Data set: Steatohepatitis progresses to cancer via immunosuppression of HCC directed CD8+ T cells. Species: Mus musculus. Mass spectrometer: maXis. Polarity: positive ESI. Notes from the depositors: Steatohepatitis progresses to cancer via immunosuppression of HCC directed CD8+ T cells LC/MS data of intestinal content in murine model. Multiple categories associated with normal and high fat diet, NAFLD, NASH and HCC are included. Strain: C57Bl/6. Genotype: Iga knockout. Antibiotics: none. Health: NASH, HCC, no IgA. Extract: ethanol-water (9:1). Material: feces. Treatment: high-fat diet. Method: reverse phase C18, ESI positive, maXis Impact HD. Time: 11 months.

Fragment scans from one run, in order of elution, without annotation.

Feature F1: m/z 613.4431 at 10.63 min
strong (>30%): 611.432 613.439
medium (5-30%): 275.126 595.436 610.406 611.501
weak (<5%): 117.066 118.085 173.134 194.131 203.174 222.080 247.127 263.126 263.185 270.999 278.218 287.188 294.246 298.096 316.288 318.217 327.229 329.235 335.220 336.330 365.191 429.366 444.281 467.343 551.401 597.449 598.435 599.429 600.350 610.507

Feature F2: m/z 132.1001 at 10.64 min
strong (>30%): 86.093 132.101
medium (5-30%): 86.011 113.960 115.959 116.970 121.965 124.961
weak (<5%): 116.052

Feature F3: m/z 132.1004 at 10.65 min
strong (>30%): 86.093 121.966 132.100
medium (5-30%): 78.997 110.015 114.966 123.962
weak (<5%): 100.011

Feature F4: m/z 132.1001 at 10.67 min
strong (>30%): 86.093 132.100
medium (5-30%): 87.096 101.006 111.016 112.014 121.962 123.963
weak (<5%): 97.008 100.906

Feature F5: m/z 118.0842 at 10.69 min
strong (>30%): 118.084
medium (5-30%): 76.931 100.073 113.940

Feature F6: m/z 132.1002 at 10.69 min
strong (>30%): 86.095 132.101
medium (5-30%): 87.101 88.037 100.007 106.014 111.017 119.031 121.963

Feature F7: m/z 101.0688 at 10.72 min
strong (>30%): 101.068
medium (5-30%): 90.988 98.005

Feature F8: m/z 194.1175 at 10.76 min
strong (>30%): 135.042 194.115
medium (5-30%): 108.053 109.955 126.966 153.945 169.960 188.991 192.128
weak (<5%): 176.079

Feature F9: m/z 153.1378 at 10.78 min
strong (>30%): 153.136
medium (5-30%): 138.113 145.926 148.977 149.978

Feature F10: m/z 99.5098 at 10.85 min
strong (>30%): 88.022 96.007 97.007
medium (5-30%): 98.004

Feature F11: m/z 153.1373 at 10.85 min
strong (>30%): 153.138
medium (5-30%): 125.964 140.970

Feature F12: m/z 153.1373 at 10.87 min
strong (>30%): 153.138
medium (5-30%): 112.073
weak (<5%): 133.952
